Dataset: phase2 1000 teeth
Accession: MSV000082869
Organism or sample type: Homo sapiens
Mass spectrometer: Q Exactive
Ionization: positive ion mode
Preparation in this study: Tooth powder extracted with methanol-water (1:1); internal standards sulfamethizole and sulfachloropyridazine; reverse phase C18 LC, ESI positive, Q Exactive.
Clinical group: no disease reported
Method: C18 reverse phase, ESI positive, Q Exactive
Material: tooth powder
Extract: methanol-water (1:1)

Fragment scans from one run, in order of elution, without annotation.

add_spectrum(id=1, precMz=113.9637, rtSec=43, msms=[
    (82.0652, 2),
    (86.0601, 100),
    (90.9477, 92),
    (91.0573, 9),
    (96.0444, 4),
    (96.0808, 2),
    (97.0284, 3),
    (108.9583, 21),
    (113.9637, 31)
])

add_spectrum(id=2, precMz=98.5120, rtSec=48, msms=[
    (77.9989, 10),
    (80.0496, 2),
    (81.0337, 5),
    (87.0041, 100),
    (90.9477, 17),
    (96.0093, 9)
])

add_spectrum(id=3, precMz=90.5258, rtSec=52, msms=[
    (79.0180, 100),
    (88.0231, 47)
])

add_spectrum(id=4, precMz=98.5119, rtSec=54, msms=[
    (77.9989, 11),
    (81.0337, 3),
    (87.0041, 100),
    (90.9476, 14),
    (96.0093, 8)
])

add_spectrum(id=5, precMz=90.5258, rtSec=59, msms=[
    (79.0180, 100),
    (88.0042, 8),
    (88.0231, 48)
])

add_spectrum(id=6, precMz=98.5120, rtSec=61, msms=[
    (77.9989, 10),
    (87.0040, 100),
    (90.9476, 14),
    (96.0092, 9)
])

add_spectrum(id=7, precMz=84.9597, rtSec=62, msms=[
    (84.9598, 100),
    (85.0286, 14),
    (85.0397, 21),
    (85.0474, 10),
    (85.0649, 4),
    (85.0761, 14),
    (85.0840, 6)
])

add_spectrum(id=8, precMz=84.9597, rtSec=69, msms=[
    (84.9598, 100),
    (85.0285, 10),
    (85.0397, 22),
    (85.0473, 10),
    (85.0648, 3),
    (85.0761, 14),
    (85.0842, 3)
])

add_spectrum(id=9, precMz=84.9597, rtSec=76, msms=[
    (84.9598, 100),
    (85.0285, 11),
    (85.0397, 20),
    (85.0474, 8),
    (85.0650, 3),
    (85.0762, 15),
    (85.0842, 4)
])

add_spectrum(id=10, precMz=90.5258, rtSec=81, msms=[
    (79.0180, 100),
    (88.0231, 45)
])

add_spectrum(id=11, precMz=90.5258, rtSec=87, msms=[
    (79.0180, 100),
    (88.0231, 45)
])

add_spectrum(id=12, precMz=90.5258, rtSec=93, msms=[
    (79.0180, 100),
    (88.0232, 38)
])

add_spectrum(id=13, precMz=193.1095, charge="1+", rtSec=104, msms=[
    (121.0885, 9),
    (148.0756, 56),
    (164.0705, 27),
    (165.0784, 100),
    (178.0861, 3),
    (193.1097, 88)
])

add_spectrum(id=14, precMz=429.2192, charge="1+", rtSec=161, msms=[
    (86.0977, 2),
    (113.0612, 10),
    (159.0206, 3),
    (183.0559, 2),
    (211.0523, 3),
    (251.0831, 4),
    (265.1542, 2),
    (309.1801, 2),
    (371.2546, 3),
    (411.2098, 71),
    (429.2200, 100)
])

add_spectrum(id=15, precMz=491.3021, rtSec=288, msms=[
    (113.0596, 100),
    (114.0629, 55),
    (115.0641, 25),
    (116.0671, 7)
])

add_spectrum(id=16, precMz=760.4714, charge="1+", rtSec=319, msms=[
    (88.0393, 3),
    (113.0595, 100),
    (167.0701, 9),
    (185.0806, 3),
    (229.1068, 2),
    (255.1698, 12),
    (385.1846, 17),
    (385.2327, 19)
])

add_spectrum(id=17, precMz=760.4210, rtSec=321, msms=[
    (88.0393, 2),
    (113.0596, 100),
    (167.0701, 8),
    (185.0806, 2),
    (229.1069, 2),
    (255.1700, 9),
    (385.1858, 23),
    (385.2339, 11)
])

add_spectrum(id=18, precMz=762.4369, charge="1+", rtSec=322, msms=[
    (88.0393, 3),
    (113.0596, 100),
    (187.0963, 4),
    (255.1700, 9),
    (385.2332, 16),
    (387.2011, 21)
])

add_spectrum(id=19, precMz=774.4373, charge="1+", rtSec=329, msms=[
    (88.0393, 2),
    (113.0596, 100),
    (127.0752, 2),
    (199.0962, 5),
    (255.1700, 8),
    (385.2331, 17),
    (399.2010, 26)
])

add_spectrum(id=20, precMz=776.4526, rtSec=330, msms=[
    (88.0393, 3),
    (89.0597, 2),
    (113.0596, 100),
    (201.1119, 4),
    (255.1700, 7),
    (267.1698, 2),
    (385.2331, 17),
    (401.2166, 25)
])

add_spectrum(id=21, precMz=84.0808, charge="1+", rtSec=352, msms=[
    (84.0445, 100),
    (84.0558, 13),
    (84.0808, 54)
])

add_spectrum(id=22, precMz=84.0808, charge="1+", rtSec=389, msms=[
    (75.9467, 4),
    (84.0808, 100)
])

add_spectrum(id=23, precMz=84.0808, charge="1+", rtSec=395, msms=[
    (84.0444, 100),
    (84.0557, 34),
    (84.0638, 16),
    (84.0808, 97)
])

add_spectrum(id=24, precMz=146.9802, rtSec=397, msms=[
    (105.9537, 15),
    (119.0855, 9),
    (123.9643, 100),
    (146.9803, 7)
])

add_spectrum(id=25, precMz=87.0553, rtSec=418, msms=[
    (79.0275, 2),
    (87.0553, 100)
])

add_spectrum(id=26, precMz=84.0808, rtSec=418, msms=[
    (84.0445, 54),
    (84.0556, 25),
    (84.0638, 14),
    (84.0809, 100)
])

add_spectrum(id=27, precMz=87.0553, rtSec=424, msms=[
    (87.0554, 100),
    (87.0636, 16),
    (87.0916, 15),
    (87.1000, 3)
])

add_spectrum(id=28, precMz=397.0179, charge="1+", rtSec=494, msms=[
    (107.0524, 3),
    (137.9068, 3),
    (148.0084, 3),
    (154.0776, 26),
    (196.9347, 5),
    (196.9514, 3),
    (214.9443, 5),
    (240.0977, 3),
    (272.9647, 5),
    (274.9815, 18),
    (334.1810, 3),
    (353.0298, 6),
    (369.0235, 100),
    (397.0189, 67)
])

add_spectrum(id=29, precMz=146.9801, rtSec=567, msms=[
    (105.9538, 11),
    (119.0855, 9),
    (123.9644, 100),
    (146.9803, 7)
])

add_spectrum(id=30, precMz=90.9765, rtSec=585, msms=[
    (75.9457, 2),
    (78.9992, 2),
    (84.9457, 8),
    (86.9410, 2),
    (88.0042, 100),
    (89.0020, 21)
])

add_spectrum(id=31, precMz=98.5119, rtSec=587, msms=[
    (77.9988, 8),
    (81.0448, 5),
    (87.0041, 100),
    (90.9476, 20),
    (96.0093, 10)
])

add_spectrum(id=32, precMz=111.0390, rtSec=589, msms=[
    (77.9988, 2),
    (78.9986, 2),
    (79.0180, 8),
    (87.0041, 27),
    (88.0042, 100),
    (90.9475, 3),
    (94.0287, 4),
    (96.0093, 2),
    (97.0095, 45),
    (99.0136, 3),
    (106.0148, 2)
])

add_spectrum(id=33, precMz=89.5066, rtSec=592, msms=[
    (77.9989, 9),
    (87.0041, 100)
])

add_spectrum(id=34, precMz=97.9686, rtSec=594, msms=[
    (77.9989, 10),
    (86.0064, 7),
    (87.0041, 100),
    (90.9476, 28),
    (96.0092, 8)
])

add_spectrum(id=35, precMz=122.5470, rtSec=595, msms=[
    (79.0180, 100),
    (88.0232, 38),
    (95.0491, 2)
])
